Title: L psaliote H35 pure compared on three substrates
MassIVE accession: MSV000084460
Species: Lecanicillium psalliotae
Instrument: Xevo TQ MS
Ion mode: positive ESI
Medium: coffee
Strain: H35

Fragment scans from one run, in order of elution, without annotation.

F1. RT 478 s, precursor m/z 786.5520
    124.0867;37
    125.0903;10
    127.0009;5
    173.0848;7
    184.0716;26
    186.0789;7
    263.2349;4
    385.1065;4
    403.2264;5
    420.1554;4
    495.2600;12
    495.2800;7
    496.2633;13
    533.3223;5
    546.2479;4
    551.3233;40
    552.3302;33
    553.3467;4
    607.3946;100
    608.3954;47
    609.3954;7
    663.4534;63
    664.4534;25
    664.4827;4
    706.5500;4
    738.5130;5
    771.5586;6
    784.5826;10

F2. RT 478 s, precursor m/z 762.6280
    100.1136;9
    101.0695;6
    102.1275;100
    124.9962;7
    184.0757;27
    262.2523;9
    273.1768;11
    283.0532;10
    340.1844;10
    341.0188;9
    343.0181;25
    347.0144;9
    353.2238;13
    415.2081;7
    457.2380;11
    458.2372;13
    482.4502;8
    500.3817;7
    500.4026;9
    501.3891;18
    505.2102;6
    505.4039;9
    615.4894;15
    674.5338;19
    688.6021;8
    703.5342;6
    720.5219;6
    762.6357;80

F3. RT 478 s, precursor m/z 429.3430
    109.1009;4
    137.0956;8
    149.0950;7
    163.1113;22
    165.0913;100
    166.0939;10
    175.1118;8
    177.0906;8
    191.1060;11
    201.1280;4
    205.1218;12
    215.1435;3
    219.1365;10
    233.1536;6
    247.1709;4
    275.2021;3
    303.2320;5
    317.2486;5
    345.2796;4
    373.3058;3
    401.3426;10
    402.3480;3
    411.3626;7

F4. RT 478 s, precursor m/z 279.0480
    107.0826;10
    121.0600;20
    122.1052;12
    173.0988;14
    201.0469;100
    202.0547;15
    209.1027;10
    223.1611;18
    237.1594;18
    241.9068;10
    265.2472;17

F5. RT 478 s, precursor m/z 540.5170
    256.2640;5
    266.2850;7
    284.2933;24
    285.2994;5
    302.3122;3
    504.5123;5
    522.5256;100
    523.4299;4
    523.5298;36
    524.5272;8

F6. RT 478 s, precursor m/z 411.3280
    109.0990;19
    132.9953;24
    135.1237;21
    149.0980;24
    151.0769;25
    154.0635;34
    156.0988;23
    160.0875;29
    161.1290;45
    163.1156;45
    175.1074;100
    175.1152;44
    187.1081;26
    199.0301;20
    201.1259;41
    203.0996;29
    229.1601;24
    230.1600;29
    252.1846;20
    271.1668;30
    271.2098;26
    272.2432;24
    281.2173;44
    285.0541;34
    295.2353;21
    373.3453;21
    379.1862;21
    383.3690;59

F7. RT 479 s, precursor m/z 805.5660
    133.0848;75
    163.1385;31
    184.0772;41
    187.1454;34
    233.2268;25
    331.1721;24
    421.4340;37
    424.3714;23
    507.3823;67
    525.2909;74
    525.3193;27
    526.2780;28
    526.3113;43
    535.3889;36
    549.3065;100
    550.2894;21
    550.3111;41
    551.3142;38
    599.5134;24
    615.5013;21
    621.4747;46
    622.4891;57
    623.4881;49
    640.4973;43
    646.5344;21
    745.4724;57
    788.5810;22
    803.6166;26

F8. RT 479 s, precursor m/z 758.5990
    164.0712;14
    184.0727;100
    207.0293;15
    221.0807;46
    234.0704;14
    281.0490;76
    282.0533;45
    283.0393;12
    326.9692;11
    331.1762;12
    337.2723;11
    341.0151;47
    356.0703;11
    415.0267;46
    415.0470;12
    415.2930;14
    416.0325;25
    429.0744;11
    471.3062;12
    479.3634;14
    503.1157;21
    671.5125;95
    671.5378;62
    672.5129;39
    672.5516;18
    673.5249;16
    673.5657;12
    684.5450;14

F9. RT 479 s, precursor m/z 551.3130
    383.1393;7
    439.2004;25
    440.1995;4
    495.2633;100
    496.2346;4
    496.2704;27
    497.2757;4

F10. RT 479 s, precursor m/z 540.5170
    256.2631;6
    266.2841;10
    284.2944;25
    504.5057;5
    522.5250;100
    523.5272;43
    524.5363;7

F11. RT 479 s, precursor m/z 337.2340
    81.0724;65
    96.0841;31
    100.0770;24
    107.0919;25
    109.1029;21
    121.1012;100
    122.1091;53
    125.0957;23
    135.1145;37
    150.9841;24
    161.1272;20
    164.1510;29
    175.1505;58
    178.1651;19
    181.1578;23
    184.8646;18
    201.1674;28
    215.8886;44
    237.1247;43
    240.1077;41
    259.2473;70
    260.2184;16
    263.2140;22
    263.2355;54
    295.1185;29
    296.1845;29
    299.2395;20
    323.2173;24

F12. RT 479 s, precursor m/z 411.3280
    67.0548;35
    109.0647;75
    151.0718;100
    151.0806;88
    155.0674;44
    163.1147;44
    163.1519;45
    171.1187;55
    175.1138;57
    177.1243;95
    189.1334;96
    201.1272;59
    203.1481;39
    209.1291;45
    217.1594;37
    229.0525;54
    231.1813;52
    239.1723;36
    256.2081;39
    259.0176;66
    275.1949;49
    298.2762;37
    311.1534;39
    339.2072;44
    355.3097;47
    369.3495;43
    369.3954;45
    370.2144;36

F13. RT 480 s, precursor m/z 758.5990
    125.0045;10
    147.0674;20
    184.0727;49
    207.0358;11
    221.0800;17
    222.0753;9
    223.0845;9
    266.9983;20
    281.0494;100
    282.0499;37
    282.0612;14
    326.9663;8
    341.0114;37
    341.0259;41
    355.0633;32
    356.0645;9
    415.0377;42
    416.0465;10
    429.0674;8
    429.0947;29
    430.0722;13
    430.0937;10
    503.1129;9
    671.5171;99
    672.5221;60
    673.5352;12
    685.5428;8
    720.3719;8

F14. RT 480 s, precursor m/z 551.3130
    229.0920;4
    255.1330;3
    279.1720;3
    295.2052;3
    327.0831;4
    383.1329;5
    383.1487;10
    439.1977;36
    439.2145;16
    440.2047;14
    495.2657;100
    496.2681;28
    497.2747;6

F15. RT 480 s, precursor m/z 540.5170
    256.2639;10
    266.2828;12
    284.2943;22
    285.2978;5
    302.3030;8
    504.5179;6
    522.5233;100
    523.5266;43
    524.5299;6

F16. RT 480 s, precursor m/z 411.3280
    81.0688;63
    91.0528;58
    175.1056;48
    175.1187;100
    183.0478;52
    187.1108;78
    188.1489;78
    201.1333;51
    202.0011;75
    203.1534;53
    206.1557;44
    219.1403;45
    221.2413;41
    227.0645;48
    247.0237;87
    255.2129;41
    270.2021;63
    271.0482;56
    286.2307;95
    290.1551;73
    311.0719;76
    330.1499;45
    342.1804;57
    367.2851;50
    387.3185;41
    387.3383;73
    392.2734;45
    411.3243;73

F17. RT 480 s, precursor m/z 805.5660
    174.0549;22
    215.1171;23
    293.1490;30
    395.2404;32
    474.2739;30
    506.3584;29
    507.3198;24
    507.3595;57
    525.2917;37
    531.2332;27
    549.3007;85
    549.3253;36
    550.3061;50
    599.4905;22
    602.5298;22
    621.4945;100
    622.4930;32
    628.6153;28
    654.2711;28
    665.3126;30
    689.5158;29
    699.1271;30
    745.4790;34
    746.4787;65
    759.0352;26
    765.3713;38
    778.5930;34
    803.6052;27

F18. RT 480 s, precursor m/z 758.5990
    86.0941;6
    184.0737;72
    207.0361;13
    221.0858;26
    222.0906;14
    223.0930;6
    281.0524;100
    282.0576;17
    283.0515;11
    299.0626;10
    341.0179;40
    342.0203;19
    343.0097;9
    355.0744;18
    356.0641;6
    415.0366;8
    417.0362;8
    429.0935;13
    475.0048;6
    499.3887;6
    503.1084;14
    576.5096;6
    614.4786;7
    637.3688;7
    671.5013;17
    671.5267;42
    672.5247;19
    758.5975;63

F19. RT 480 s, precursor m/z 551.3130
    241.1950;4
    383.1399;14
    439.1764;8
    439.1976;37
    439.2198;11
    440.2104;8
    495.2670;100
    496.2648;29
    497.2789;4
    509.4102;3
    536.3912;3

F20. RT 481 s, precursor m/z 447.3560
    69.0679;21
    85.1022;25
    139.0725;39
    151.0767;48
    152.0738;27
    153.0951;46
    158.9637;30
    161.1320;15
    165.0932;60
    165.1304;21
    181.0862;81
    183.1765;19
    191.0958;45
    192.1011;36
    207.0442;18
    223.0690;19
    279.2709;19
    325.9953;19
    342.0125;45
    343.0126;46
    358.1261;25
    401.3857;15
    429.3474;21
    429.3779;100
    430.3368;23
    430.3616;38
    430.3828;18
    432.0665;19

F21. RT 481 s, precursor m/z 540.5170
    256.2654;6
    266.2835;8
    284.2946;18
    285.2989;3
    302.3057;4
    504.5123;4
    522.5237;100
    523.5264;37
    524.5245;5

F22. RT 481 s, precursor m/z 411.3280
    81.0636;33
    123.0965;19
    145.0958;18
    149.0951;54
    151.0776;85
    152.1537;26
    153.0922;30
    163.1153;100
    165.0978;44
    174.0970;50
    177.1201;25
    187.1162;27
    191.1067;34
    269.1934;27
    270.1836;24
    283.1924;24
    284.1995;29
    285.1737;34
    287.2026;27
    290.1563;31
    291.1467;20
    326.9620;35
    341.2497;60
    344.1218;39
    356.1750;23
    371.1794;23
    379.2987;33
    393.2976;34

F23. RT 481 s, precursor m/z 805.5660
    164.1500;44
    187.0668;22
    189.0400;46
    227.0283;22
    398.3849;20
    437.2230;23
    451.3137;23
    466.1994;38
    506.3569;31
    525.2977;28
    526.3032;41
    535.3901;45
    549.2941;100
    549.3522;24
    591.5099;34
    599.4269;20
    600.5052;26
    601.5094;21
    621.4816;83
    622.4905;44
    623.4914;28
    664.3193;50
    704.1559;53
    704.3171;26
    745.4586;36
    746.4828;23
    749.5254;21
    790.6206;22

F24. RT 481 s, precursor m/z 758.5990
    147.0671;8
    184.0709;57
    207.0292;24
    221.0821;25
    222.0838;10
    266.9998;15
    281.0512;100
    282.0522;24
    283.0493;16
    326.9662;18
    341.0164;43
    341.1150;13
    342.0153;22
    343.0135;15
    355.0618;13
    357.0737;8
    415.0345;27
    416.0337;11
    429.0841;12
    498.3829;8
    503.1076;17
    504.1003;15
    505.1028;14
    614.4964;12
    671.5274;17
    672.5174;16
    715.9955;7
    758.6090;14

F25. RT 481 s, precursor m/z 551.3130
    157.1020;4
    167.0874;3
    187.0791;3
    212.0751;7
    214.1514;4
    223.1478;4
    315.1424;3
    327.2143;3
    383.1378;16
    384.1324;6
    428.3680;6
    436.1948;5
    439.1878;13
    439.2048;42
    440.2099;17
    495.2610;100
    496.2715;48
    497.2585;4
    497.2780;5
    529.4622;3
    543.9264;4

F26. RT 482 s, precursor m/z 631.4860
    301.2100;1
    319.2166;1
    319.2356;1
    337.2742;2
    353.2693;1
    375.2483;2
    376.2604;1
    615.4980;2
    631.4902;100

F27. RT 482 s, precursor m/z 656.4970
    89.0603;1
    282.2795;2
    283.2864;1
    300.2823;1
    300.2926;2
    319.2238;9
    320.2228;2
    337.2719;2
    375.2499;7
    376.2487;3
    556.3993;1
    602.5876;1
    620.5981;2
    621.6058;1
    638.5995;4
    638.6237;3
    639.6105;4
    656.4937;100

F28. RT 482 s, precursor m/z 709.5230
    439.2132;4
    495.2632;56
    496.2662;19
    551.3277;80
    552.3324;40
    553.3274;5
    607.3891;100
    608.3918;65
    609.4044;10
    663.4530;95
    664.4556;57
    665.4616;14
    669.4407;4
    669.4673;10
    670.4598;7

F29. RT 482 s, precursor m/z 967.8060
    353.2596;35
    355.0795;26
    634.5000;22
    637.4800;35
    641.4179;35
    671.5225;100
    672.5264;23
    916.2212;22
    933.7939;23
    965.7350;26

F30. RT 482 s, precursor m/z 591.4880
    81.0701;7
    107.0867;5
    131.0844;9
    149.1343;5
    163.1501;5
    173.1374;6
    199.1364;5
    205.1683;6
    239.1733;6
    243.2095;31
    261.2095;7
    261.2245;24
    262.2213;17
    295.1654;5
    313.2726;100
    314.2722;26
    314.2846;8
    317.2461;15
    335.2568;35
    336.2587;14
    439.2023;13
    495.2668;50
    496.2686;13
    551.3275;10
    553.4245;33
    573.4879;32
    574.4860;16
    575.5031;6

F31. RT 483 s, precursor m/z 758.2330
    147.0686;10
    184.0723;39
    184.0857;11
    209.0214;9
    221.0828;18
    279.1709;9
    281.0504;100
    282.0524;23
    283.0462;16
    299.0608;7
    326.9641;10
    341.0181;65
    342.0168;12
    355.0724;20
    356.0780;8
    415.0376;33
    416.0349;10
    429.0884;25
    430.0911;7
    431.0893;13
    503.1105;9
    504.1210;9
    614.4912;7
    615.4931;11
    671.5167;31
    672.5278;15
    673.5246;8
    718.3797;10

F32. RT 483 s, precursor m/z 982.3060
    73.0483;7
    223.0660;5
    266.9971;18
    268.0009;5
    281.0491;32
    282.0417;6
    282.0545;5
    283.0456;5
    341.0180;49
    342.0199;8
    343.0146;7
    355.0688;100
    356.0708;32
    357.0597;8
    357.0773;5
    371.0980;8
    372.0960;5
    429.0909;22
    430.0913;12

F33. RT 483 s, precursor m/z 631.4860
    279.2317;1
    313.2730;1
    319.2128;1
    319.2247;2
    337.2737;5
    339.2919;1
    353.2653;1
    375.2487;3
    581.5309;1
    598.5506;1
    599.5092;1
    603.3809;1
    615.5015;2
    616.5779;1
    631.4910;100

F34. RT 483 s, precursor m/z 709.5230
    439.2052;4
    495.2678;47
    496.2508;3
    496.2683;11
    497.2817;4
    551.3303;86
    552.3313;41
    553.3362;7
    607.3928;100
    608.3922;69
    609.3978;15
    663.4551;89
    664.4581;61
    665.4427;4
    665.4672;12
    669.4393;4
    669.4715;8
    670.4638;4
    671.4655;3

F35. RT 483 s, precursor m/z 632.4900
    81.0702;2
    97.0985;2
    147.1137;1
    243.2149;1
    279.2250;2
    280.2377;1
    293.2154;1
    301.2207;1
    313.2774;1
    337.2689;13
    339.2956;1
    353.2624;2
    353.2762;2
    373.2495;1
    375.2520;6
    439.3892;1
    581.5355;4
    590.5726;2
    591.5798;1
    598.5582;1
    599.4952;2
    613.4902;1
    615.4783;3
    615.5052;3
    616.5058;1
    616.5850;2
    617.5736;1
    632.4943;100

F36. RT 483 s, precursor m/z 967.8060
    149.1379;52
    343.0125;29
    353.2741;37
    355.0687;28
    615.5063;50
    637.4839;100
    638.3960;28
    638.4693;39
    639.4875;26
    671.5318;67
    673.5291;33
    685.5102;36
    687.5226;76
    949.6715;43

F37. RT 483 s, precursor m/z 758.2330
    86.0979;4
    147.0655;19
    184.0718;30
    185.0769;5
    207.0358;16
    221.0838;29
    266.9987;7
    281.0500;100
    282.0543;32
    283.0473;12
    283.0596;4
    326.9674;7
    341.0166;42
    342.0164;10
    355.0429;4
    355.0668;27
    356.0720;11
    358.0717;4
    415.0366;19
    429.0916;20
    430.0807;4
    475.0017;5
    503.1055;7
    503.2865;5
    505.1041;7
    613.4722;5
    662.4252;5
    671.5218;20

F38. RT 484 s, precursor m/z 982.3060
    207.0342;3
    223.0639;3
    266.9996;16
    268.0037;3
    281.0385;10
    281.0519;29
    282.0531;9
    341.0174;35
    342.0187;7
    343.0207;3
    355.0701;100
    356.0686;30
    357.0656;14
    371.1039;9
    372.0915;3
    415.0402;3
    429.0868;20
    430.0944;6
    431.0906;5

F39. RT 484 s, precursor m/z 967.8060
    353.2681;54
    637.4777;69
    671.5005;64
    671.5336;94
    672.5219;35
    687.5140;100
    687.5448;25
    688.5124;37
    949.7197;29
    950.7151;71
    965.6987;25

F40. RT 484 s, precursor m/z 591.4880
    93.0637;7
    93.0712;7
    119.0842;8
    141.0733;6
    159.0863;5
    233.2264;6
    243.2157;5
    266.1555;9
    269.1499;6
    291.1701;9
    297.1823;6
    308.2973;13
    311.1962;5
    313.2750;44
    314.2858;14
    317.2454;9
    327.3260;6
    331.2200;5
    335.2541;18
    335.2709;6
    495.2684;23
    497.2774;7
    549.4216;5
    551.3242;10
    551.3847;6
    553.4314;42
    573.4897;14
    591.4928;100

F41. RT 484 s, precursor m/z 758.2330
    73.0478;9
    147.0673;11
    184.0730;36
    207.0301;18
    221.0880;32
    266.9960;8
    281.0512;100
    282.0522;50
    283.0529;17
    284.0439;7
    326.9630;9
    341.0157;64
    342.0159;15
    355.0594;11
    355.0726;34
    356.0769;13
    358.0408;7
    415.0227;13
    415.0436;23
    416.0388;20
    429.0853;35
    430.0897;13
    430.2806;7
    503.1006;15
    518.4010;9
    671.5142;11
    756.5081;10
    756.5310;7

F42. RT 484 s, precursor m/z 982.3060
    73.0470;4
    221.0851;3
    223.0685;4
    266.9995;23
    267.9988;8
    281.0517;41
    282.0533;6
    341.0167;48
    342.0203;10
    343.0111;7
    355.0700;100
    356.0722;25
    357.0693;15
    371.1005;13
    372.0996;5
    429.0874;27
    430.0768;3
    430.0955;7

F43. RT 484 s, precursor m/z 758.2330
    125.0004;8
    147.0625;13
    184.0675;26
    184.0782;22
    207.0317;10
    208.0326;6
    221.0826;24
    281.0496;100
    282.0491;14
    282.0619;6
    283.0437;16
    341.0168;56
    342.0176;22
    351.2054;9
    355.0705;14
    356.0666;8
    357.0733;7
    415.0371;44
    416.0396;21
    429.0826;21
    431.0858;7
    503.1066;25
    504.1152;7
    505.1111;6
    614.4808;9
    615.4954;8
    671.5152;8
    671.5389;12

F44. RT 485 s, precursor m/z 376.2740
    105.0704;7
    155.0876;17
    157.0990;7
    181.1048;5
    195.1176;8
    197.1306;20
    198.1402;7
    209.1294;10
    211.1577;6
    213.1678;6
    224.1429;5
    225.1581;5
    226.1730;7
    235.1447;9
    236.1535;8
    237.1649;6
    249.1734;5
    250.1691;9
    251.1796;100
    252.1821;35
    253.1943;5
    254.1964;6
    263.1787;7
    277.1939;5
    291.2092;9
    292.2125;11
    293.2262;27
    307.2338;7

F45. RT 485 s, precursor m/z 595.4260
    131.0933;40
    147.1198;34
    175.0675;22
    189.0914;41
    213.1311;25
    215.1190;28
    277.1626;44
    289.1674;41
    291.1783;24
    296.1673;35
    297.1779;23
    309.1927;21
    314.2762;27
    315.2354;26
    327.1937;39
    341.2138;23
    354.3065;24
    367.2167;34
    477.3728;65
    507.3957;26
    540.4217;28
    553.4161;69
    554.4188;69
    565.4091;33
    577.4248;100
    578.4149;21
    578.4462;25
    579.4343;38

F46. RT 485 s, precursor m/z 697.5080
    120.0940;1
    131.0481;1
    269.2177;1
    301.2165;1
    397.2795;1
    493.2236;1
    586.4479;1
    597.3785;1
    602.5316;2
    633.4261;2
    637.4798;31
    638.4758;5
    639.5115;1
    640.4951;1
    644.3914;1
    678.6235;1
    697.5015;100

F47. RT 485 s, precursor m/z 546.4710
    83.0927;8
    109.0988;9
    159.1196;9
    217.1949;11
    252.2311;48
    253.2337;21
    259.2402;10
    260.2458;11
    262.2515;11
    276.2694;100
    277.2625;29
    277.2830;10
    312.2519;9
    314.1253;7
    348.2715;10
    348.2924;22
    349.2916;14
    366.2942;12
    483.4716;7
    498.4733;24
    510.4624;38
    511.4602;13
    511.4802;14
    527.3336;9
    528.4534;15
    528.4768;59
    529.4917;24
    530.4771;7

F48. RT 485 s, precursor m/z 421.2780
    143.0833;9
    155.0843;21
    169.1063;15
    181.1026;24
    182.1000;12
    195.1192;25
    197.1318;10
    199.1455;22
    201.1690;9
    223.1530;17
    235.1390;9
    251.1838;49
    252.1807;17
    253.1623;11
    257.2182;9
    277.2009;12
    283.2406;20
    283.2578;17
    291.2099;55
    292.2105;22
    295.1694;11
    297.2042;8
    305.2331;23
    306.2375;11
    337.2228;28
    375.3055;100
    376.3073;54
    377.3136;11

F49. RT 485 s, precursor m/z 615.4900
    107.0879;6
    117.0676;3
    175.1492;5
    215.1691;5
    216.0632;4
    245.2247;3
    259.1950;4
    261.2328;5
    263.2360;4
    277.1626;3
    277.2123;11
    278.2126;3
    311.2981;3
    317.2506;4
    337.2740;3
    339.2993;3
    340.2922;3
    497.3809;3
    525.4558;5
    525.4771;3
    555.2637;3
    576.4557;4
    577.4346;4
    577.4597;5
    597.4916;6
    598.4774;3
    599.4942;15
    615.4981;100

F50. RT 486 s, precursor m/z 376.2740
    109.1005;5
    121.1001;6
    141.0684;7
    147.1147;7
    155.0876;24
    157.1015;8
    169.1055;7
    181.1023;9
    183.1180;9
    193.1016;4
    195.1188;8
    197.1342;28
    198.1425;5
    199.1465;6
    211.1496;6
    223.1528;7
    235.1504;6
    236.1646;6
    249.1638;8
    250.1688;12
    251.1793;100
    252.1797;33
    253.1822;5
    291.2089;5
    292.2175;5
    293.2288;8
    306.2231;5
    361.2860;10

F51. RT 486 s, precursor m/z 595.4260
    111.0858;25
    119.0834;25
    141.0765;29
    153.0665;37
    157.1024;26
    192.1057;26
    205.0516;27
    239.1467;29
    241.1536;92
    242.1614;29
    249.1319;42
    249.1628;31
    268.1817;36
    277.1609;100
    281.1940;29
    295.1700;40
    309.1948;30
    312.1972;24
    315.2274;37
    325.2120;26
    391.2703;30
    455.3354;24
    463.3963;36
    533.4069;50
    553.4105;31
    554.4282;32
    565.4285;33
    579.4302;85
